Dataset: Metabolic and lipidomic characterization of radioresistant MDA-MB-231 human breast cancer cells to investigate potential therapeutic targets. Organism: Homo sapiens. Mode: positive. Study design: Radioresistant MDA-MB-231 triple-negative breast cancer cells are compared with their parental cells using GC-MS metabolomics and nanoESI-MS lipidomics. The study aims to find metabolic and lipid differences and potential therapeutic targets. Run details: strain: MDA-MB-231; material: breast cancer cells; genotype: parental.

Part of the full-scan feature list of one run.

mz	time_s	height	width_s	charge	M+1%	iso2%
786.0	86	3.7e4	1	-	-	-
758.6	86	3.8e4	1	-	-	-
760.5	87	1.3e5	19	-	-	-
746.5	87	4.2e4	3	-	-	-
803.5	87	6.0e4	3	-	-	-
1012.4	87	9.2e4	19	-	-	-
1010.8	87	7.5e4	3	-	-	-
762.6	87	3.7e4	4	-	-	-
803.2	87	9.0e4	16	-	-	-
802.5	87	6.0e4	6	-	-	-
819.4	87	5.6e4	4	-	-	-
720.6	87	3.5e4	2	-	-	-
800.6	87	4.9e4	4	-	-	-
759.0	87	3.7e4	4	-	-	-
733.5	87	3.5e4	6	-	-	-
1011.4	87	1.2e5	2	-	-	-
1009.4	87	4.3e4	8	1	84	-
787.7	88	9.9e4	2	-	-	-
818.7	88	5.5e4	3	-	-	-
611.0	88	3.6e4	4	1	61	-
761.7	88	7.0e4	3	-	-	-
734.6	88	4.6e4	8	1	54	-
1010.4	88	4.5e4	11	-	-	-
758.6	88	4.7e4	3	1	76	-
732.6	88	6.4e4	4	-	-	-
782.7	88	3.7e4	4	-	-	-
733.0	88	3.7e4	1	-	-	-
1011.3	89	1.0e5	1	-	-	-
720.4	89	4.1e4	7	-	-	-
578.8	89	3.9e4	7	-	-	-
787.5	89	1.3e5	7	-	-	-
746.5	89	3.8e4	5	-	-	-
803.9	89	5.7e4	12	1	45	26
804.2	89	5.3e4	6	-	-	-
784.7	89	5.1e4	24	1	71	-
507.6	89	4.9e4	4	-	-	-
720.6	89	3.6e4	1	-	-	-
595.0	89	3.8e4	8	-	-	-
802.1	89	5.1e4	10	-	-	-
1012.6	90	8.1e4	3	1	65	-
761.6	90	7.0e4	3	-	-	-
563.3	90	5.2e4	2	-	-	-
758.5	90	4.1e4	4	-	-	-
787.7	90	1.1e5	4	-	-	-
1011.1	90	1.1e5	7	-	-	-
563.2	90	5.0e4	13	-	-	-
507.7	90	4.8e4	1	-	-	-
595.0	90	4.7e4	5	-	-	-
818.8	90	5.5e4	9	-	-	-
1012.0	90	7.6e4	2	-	-	-
506.6	91	1.3e5	4	-	-	-
761.3	91	5.1e4	2	-	-	-
784.8	91	3.8e4	1	-	-	-
758.9	91	4.4e4	6	-	-	-
760.6	91	1.1e5	2	-	-	-
732.6	91	7.1e4	2	-	-	-
1012.0	92	7.2e4	3	-	-	-
787.2	92	1.3e5	4	1	63	-
720.4	92	4.1e4	4	-	-	-
507.6	92	4.7e4	1	-	-	-
786.5	92	1.1e5	2	-	-	-
788.5	92	6.1e4	1	-	-	-
801.1	93	5.6e4	11	-	-	-
720.6	93	4.1e4	1	-	-	-
788.0	93	9.0e4	10	-	-	-
733.5	93	4.3e4	5	-	-	-
759.9	93	3.5e4	1	-	-	-
761.4	93	6.2e4	6	-	-	-
785.0	93	3.6e4	3	-	-	-
785.8	93	5.8e4	9	-	-	-
787.0	94	1.3e5	8	-	-	-
802.0	94	5.9e4	16	-	-	-
801.4	94	5.9e4	9	-	-	-
507.6	94	5.3e4	5	-	-	-
758.5	94	4.8e4	5	-	-	-
734.5	94	3.7e4	8	-	-	-
1013.2	94	6.0e4	7	-	-	-
789.0	94	4.8e4	7	-	-	-
895.6	94	3.6e4	7	1	67	-
761.5	94	7.2e4	7	-	-	-
784.3	94	3.7e4	3	-	-	-
732.5	95	7.1e4	5	-	-	-
787.2	95	1.1e5	3	-	-	-
803.3	95	7.7e4	9	1	62	-
1012.0	95	7.0e4	1	-	-	-
532.2	95	3.5e4	4	1	51	-
720.7	95	4.0e4	1	1	52	-
1011.7	96	1.0e5	6	-	-	-
803.9	96	6.1e4	14	-	-	-
762.1	96	5.0e4	8	-	-	-
819.5	96	4.2e4	6	-	-	-
761.7	96	5.7e4	3	-	-	-
720.5	96	4.3e4	5	-	-	-
759.9	96	4.0e4	2	-	-	-
578.8	96	3.7e4	12	-	-	-
762.5	96	3.7e4	13	-	-	-
800.8	96	6.4e4	6	-	-	-
758.8	96	3.7e4	2	-	-	-
563.2	96	4.7e4	5	-	-	-
788.6	97	6.3e4	9	-	-	-
804.4	97	4.3e4	4	1	69	-
1010.7	97	4.7e4	3	-	-	-
506.6	97	1.3e5	13	-	-	-
594.9	97	4.1e4	15	1	53	-
786.5	97	1.1e5	3	-	-	-
786.0	97	6.1e4	2	-	-	-
1011.1	97	1.0e5	2	-	-	-
803.2	97	7.3e4	3	-	-	-
733.6	98	3.8e4	6	-	-	-
800.9	98	4.8e4	1	-	-	-
507.7	98	4.8e4	1	-	-	-
789.1	98	4.6e4	6	-	-	-
802.9	98	8.5e4	19	-	-	-
732.5	98	6.9e4	8	1	62	-
818.9	98	6.0e4	7	-	-	-
720.4	98	4.3e4	6	-	-	-
787.7	99	1.0e5	7	-	-	-
786.1	99	7.2e4	1	-	-	-
1013.3	99	4.9e4	11	-	-	-
761.4	99	6.4e4	5	-	-	-
801.1	99	6.4e4	10	-	-	-
758.6	99	5.2e4	11	-	-	-
1009.3	99	3.7e4	7	-	-	-
1012.0	99	8.3e4	5	-	-	-
507.6	99	4.8e4	5	-	-	-
563.2	99	6.0e4	3	-	-	-
818.4	99	4.3e4	3	-	-	-
594.8	100	4.4e4	8	-	-	-
786.6	100	1.3e5	7	-	-	-
818.8	100	5.3e4	9	-	-	-
507.6	100	5.0e4	7	1	47	-
819.7	100	4.5e4	5	1	56	-
782.7	100	3.9e4	3	1	63	-
746.6	100	3.7e4	10	-	-	-
532.2	100	3.6e4	7	1	28	-
1011.4	100	1.2e5	17	-	-	-
802.5	100	6.9e4	8	-	-	-
789.0	100	5.2e4	2	-	-	-
804.0	100	4.9e4	7	-	-	-
1010.4	100	4.4e4	7	-	-	-
578.9	100	3.7e4	7	-	-	-
759.8	100	3.6e4	3	-	-	-
1011.4	100	1.2e5	11	-	-	-
1009.5	101	3.6e4	9	-	-	-
801.8	101	4.4e4	5	-	-	-
819.9	101	3.9e4	4	-	-	-
785.5	101	3.7e4	11	-	-	-
803.1	101	8.4e4	4	-	-	-
761.5	101	7.1e4	9	1	47	20
801.0	101	5.7e4	9	-	-	-
819.1	102	6.1e4	21	-	-	-
782.6	102	3.6e4	9	-	-	-
1012.4	102	9.6e4	5	-	-	-
818.4	102	4.9e4	6	-	-	-
562.9	102	4.3e4	4	-	-	-
734.5	102	4.1e4	9	-	-	-
507.8	102	5.1e4	1	-	-	-
720.4	103	4.7e4	7	-	-	-
734.6	103	4.0e4	7	-	-	-
784.8	103	4.4e4	15	-	-	-
1011.0	103	8.7e4	2	-	-	-
789.1	104	4.9e4	6	-	-	-
759.1	104	3.7e4	7	-	-	-
789.7	104	3.6e4	3	1	51	-
803.9	104	5.3e4	12	-	-	-
595.0	104	4.0e4	5	-	-	-
1009.3	104	3.5e4	9	-	-	-
760.6	104	1.3e5	5	-	-	-
786.7	104	1.3e5	17	-	-	-
803.3	104	7.4e4	8	-	-	-
1012.3	104	7.2e4	1	-	-	-
788.8	104	5.7e4	3	-	-	-
786.6	104	1.2e5	3	-	-	-
758.6	104	4.8e4	10	-	-	-
578.7	104	3.7e4	2	-	-	-
746.5	105	3.6e4	5	-	-	-
761.7	105	5.5e4	3	-	-	-
563.2	105	5.2e4	6	1	47	-
758.6	105	4.8e4	8	-	-	-
506.6	105	1.3e5	4	-	-	-
1013.2	105	4.9e4	9	-	-	-
818.4	105	3.9e4	3	-	-	-
800.9	105	5.7e4	8	-	-	-
1010.4	105	4.2e4	3	-	-	-
732.5	105	7.2e4	4	-	-	-
786.0	105	7.0e4	8	-	-	-
782.6	105	3.8e4	4	-	-	-
800.5	106	4.6e4	2	-	-	-
720.4	106	4.2e4	5	-	-	-
507.6	106	5.0e4	3	-	-	-
802.8	106	8.1e4	3	-	-	-
1012.3	106	8.9e4	13	-	-	-
820.0	106	3.8e4	10	-	-	-
1010.8	106	6.8e4	2	-	-	-
804.5	106	4.5e4	11	-	-	-
746.7	107	3.8e4	1	-	-	-
1012.6	107	7.8e4	1	-	-	-
734.6	107	3.9e4	7	-	-	-
578.7	107	3.8e4	10	-	-	-
787.0	107	1.4e5	2	-	-	-
789.0	107	4.9e4	1	-	-	-
803.0	107	7.8e4	12	-	-	-
733.5	107	3.7e4	7	1	72	-
802.0	107	5.4e4	10	-	-	-
786.4	107	9.9e4	2	-	-	-
563.2	107	4.8e4	6	-	-	-
894.9	107	4.7e4	0	1	72	-
507.6	108	6.6e4	5	-	-	-
802.3	108	5.3e4	7	-	-	-
762.3	108	3.6e4	6	-	-	-
760.7	108	1.1e5	1	-	-	-
820.0	108	4.1e4	5	-	-	-
800.4	108	3.8e4	2	-	-	-
746.5	108	3.7e4	5	-	-	-
720.6	108	4.6e4	2	-	-	-
732.6	108	8.5e4	4	-	-	-
788.5	109	6.7e4	8	-	-	-
819.6	109	3.5e4	2	-	-	-
784.6	109	4.3e4	8	-	-	-
1010.7	109	5.9e4	1	-	-	-
804.5	109	4.0e4	3	-	-	-
1011.8	109	8.7e4	3	-	-	-
787.2	109	1.2e5	12	-	-	-
802.8	110	6.6e4	1	-	-	-
788.1	110	9.1e4	14	-	-	-
787.8	110	1.2e5	15	-	-	-
785.9	110	6.3e4	3	-	-	-
819.0	110	5.5e4	3	-	-	-
720.5	110	4.1e4	7	1	70	-
1013.4	111	6.3e4	8	-	-	-
818.6	111	5.3e4	5	-	-	-
507.6	111	5.0e4	4	-	-	-
787.0	111	1.2e5	3	-	-	-
563.1	111	4.4e4	6	-	-	-
1009.4	111	3.7e4	6	-	-	-
578.8	111	3.7e4	10	-	-	-
804.5	111	3.8e4	2	-	-	-
1011.0	111	1.0e5	1	-	-	-
733.8	111	3.6e4	1	-	-	-
1013.2	112	5.0e4	2	-	-	-
720.4	112	4.1e4	2	-	-	-
789.6	112	3.8e4	7	-	-	-
759.8	112	5.7e4	4	-	-	-
1011.4	112	1.2e5	8	-	-	-
733.5	112	4.4e4	4	-	-	-
785.0	112	4.2e4	13	-	-	-
787.2	112	1.4e5	2	-	-	-
804.0	112	4.8e4	5	-	-	-
532.2	113	3.7e4	3	-	-	-
506.6	113	1.4e5	11	-	-	-
1010.6	113	5.1e4	6	-	-	-
820.4	113	3.5e4	3	-	-	-
761.2	113	5.3e4	8	-	-	-
758.7	113	4.5e4	8	-	-	-
789.1	114	5.3e4	6	-	-	-
803.9	114	6.5e4	15	-	-	-
734.5	114	3.8e4	5	-	-	-
760.8	114	1.2e5	2	-	-	-
720.4	114	4.0e4	5	-	-	-
803.8	114	4.1e4	1	-	-	-
762.1	114	3.8e4	1	-	-	-
760.0	115	3.6e4	2	-	-	-
746.6	115	3.6e4	7	-	-	-
820.2	115	3.5e4	7	-	-	-
808.7	115	3.7e4	3	-	-	-
563.3	115	4.4e4	1	-	-	-
595.0	115	3.6e4	10	-	-	-
732.6	115	5.9e4	2	-	-	-
1013.4	115	5.6e4	6	-	-	-
800.5	116	3.8e4	1	-	-	-
787.4	116	1.4e5	8	-	-	-
1013.7	116	3.9e4	1	-	-	-
761.2	116	4.3e4	3	-	-	-
788.2	116	7.8e4	4	-	-	-
803.9	116	4.5e4	2	1	64	-
788.0	117	1.1e5	9	-	-	-
507.6	117	5.8e4	5	-	-	-
788.2	117	7.8e4	3	-	-	-
507.6	119	4.7e4	2	1	29	-
786.9	119	1.1e5	1	-	-	-
